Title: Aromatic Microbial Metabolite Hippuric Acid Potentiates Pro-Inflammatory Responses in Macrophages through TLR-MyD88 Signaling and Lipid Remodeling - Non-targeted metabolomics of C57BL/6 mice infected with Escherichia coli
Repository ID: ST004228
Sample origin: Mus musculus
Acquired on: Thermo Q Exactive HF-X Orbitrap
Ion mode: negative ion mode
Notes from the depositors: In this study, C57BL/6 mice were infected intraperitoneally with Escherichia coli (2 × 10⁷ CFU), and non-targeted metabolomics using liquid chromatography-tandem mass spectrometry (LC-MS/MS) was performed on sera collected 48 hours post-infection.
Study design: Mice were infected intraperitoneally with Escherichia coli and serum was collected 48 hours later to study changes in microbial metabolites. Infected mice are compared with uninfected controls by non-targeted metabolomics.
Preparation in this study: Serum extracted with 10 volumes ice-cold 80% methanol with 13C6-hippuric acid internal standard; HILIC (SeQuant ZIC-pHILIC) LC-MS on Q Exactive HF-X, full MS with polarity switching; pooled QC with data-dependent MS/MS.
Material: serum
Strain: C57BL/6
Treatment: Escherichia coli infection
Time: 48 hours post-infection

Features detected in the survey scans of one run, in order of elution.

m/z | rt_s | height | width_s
535.4738 | 77 | 1.7e6 | 7
81.8092 | 77 | 1.5e6 | 8
311.2957 | 77 | 1.5e6 | 8
297.2798 | 77 | 1.4e6 | 11
419.3170 | 77 | 1.4e6 | 8
210.1627 | 77 | 1.3e6 | 11
561.4897 | 77 | 1.2e6 | 8
537.4894 | 77 | 1.2e6 | 7
437.2674 | 77 | 1.2e6 | 8
280.5964 | 77 | 1.1e6 | 6
279.8807 | 77 | 1.0e6 | 7
69.3058 | 77 | 1.0e6 | 8
325.2175 | 77 | 1.0e6 | 8
347.2593 | 77 | 1.0e6 | 9
277.8799 | 77 | 9.4e5 | 7
268.2044 | 77 | 8.2e5 | 7
273.2151 | 77 | 6.8e5 | 8
583.2573 | 77 | 6.2e5 | 10
247.1706 | 79 | 3.9e6 | 8
299.2592 | 79 | 2.5e6 | 9
321.2436 | 79 | 2.4e6 | 8
535.2666 | 79 | 2.2e6 | 8
70.0600 | 79 | 1.5e6 | 7
248.0801 | 79 | 1.3e6 | 7
69.3053 | 79 | 1.0e6 | 8
66.9431 | 79 | 9.7e5 | 10
70.0606 | 79 | 9.7e5 | 10
177.1650 | 79 | 9.6e5 | 8
501.3009 | 79 | 9.5e5 | 10
250.1455 | 79 | 9.1e5 | 8
337.3118 | 79 | 7.9e5 | 9
66.7084 | 79 | 7.6e5 | 10
71.0678 | 79 | 5.2e5 | 10
211.1705 | 80 | 3.5e6 | 8
293.2125 | 80 | 2.1e6 | 11
265.1813 | 80 | 1.7e6 | 6
281.2857 | 80 | 1.6e6 | 10
515.3050 | 80 | 1.5e6 | 6
335.2231 | 80 | 1.2e6 | 9
254.0504 | 80 | 9.7e5 | 9
196.1470 | 80 | 9.4e5 | 13
282.6266 | 80 | 9.4e5 | 9
281.2751 | 80 | 8.2e5 | 12
256.4243 | 80 | 8.1e5 | 12
208.1471 | 80 | 4.5e5 | 7
215.1653 | 81 | 4.1e6 | 7
195.1391 | 81 | 3.8e6 | 8
213.1861 | 81 | 3.3e6 | 9
545.3159 | 81 | 2.0e6 | 9
209.1548 | 81 | 1.7e6 | 11
293.1757 | 81 | 1.6e6 | 6
361.2386 | 81 | 1.0e6 | 10
243.6202 | 81 | 9.8e5 | 6
645.3406 | 81 | 8.0e5 | 6
250.1943 | 81 | 8.0e5 | 12
185.1548 | 81 | 7.7e5 | 9
279.1612 | 81 | 6.7e5 | 16
209.1184 | 82 | 4.0e6 | 7
315.2542 | 82 | 1.6e6 | 9
455.3173 | 82 | 7.4e5 | 9
251.1292 | 82 | 7.1e5 | 8
510.2536 | 82 | 6.7e5 | 21
173.8588 | 82 | 5.5e5 | 4
169.1234 | 83 | 3.7e6 | 8
243.1967 | 83 | 3.2e6 | 12
547.2669 | 83 | 2.3e6 | 6
711.4240 | 83 | 2.1e6 | 4
77.2715 | 83 | 1.3e6 | 6
183.1390 | 83 | 1.1e6 | 13
211.1341 | 83 | 1.0e6 | 13
264.1317 | 83 | 1.0e6 | 10
77.2722 | 83 | 9.3e5 | 7
281.2128 | 83 | 8.6e5 | 12
743.4141 | 83 | 8.4e5 | 6
250.1162 | 83 | 7.8e5 | 8
265.1399 | 83 | 7.3e5 | 8
727.4197 | 83 | 6.7e5 | 7
655.3613 | 83 | 6.5e5 | 4
141.1285 | 83 | 5.4e5 | 9
713.4028 | 83 | 5.3e5 | 4
187.1340 | 84 | 3.7e6 | 7
531.3002 | 84 | 2.6e6 | 15
167.0714 | 84 | 1.1e6 | 12
657.3404 | 84 | 8.0e5 | 6
629.3458 | 84 | 4.1e5 | 16
253.1448 | 85 | 1.8e6 | 9
336.3274 | 85 | 1.8e6 | 17
156.1155 | 85 | 1.5e6 | 7
419.2937 | 85 | 1.3e6 | 11
167.1077 | 85 | 1.1e6 | 6
287.2227 | 85 | 9.9e5 | 9
359.1868 | 85 | 7.6e5 | 9
693.4136 | 85 | 6.0e5 | 10
697.4825 | 85 | 5.5e5 | 18
124.5739 | 85 | 3.7e5 | 17
353.2338 | 85 | 3.7e5 | 7
445.3329 | 85 | 2.9e5 | 8
165.0408 | 86 | 2.2e6 | 26
866.5575 | 86 | 2.0e6 | 18
842.5573 | 86 | 1.9e6 | 20
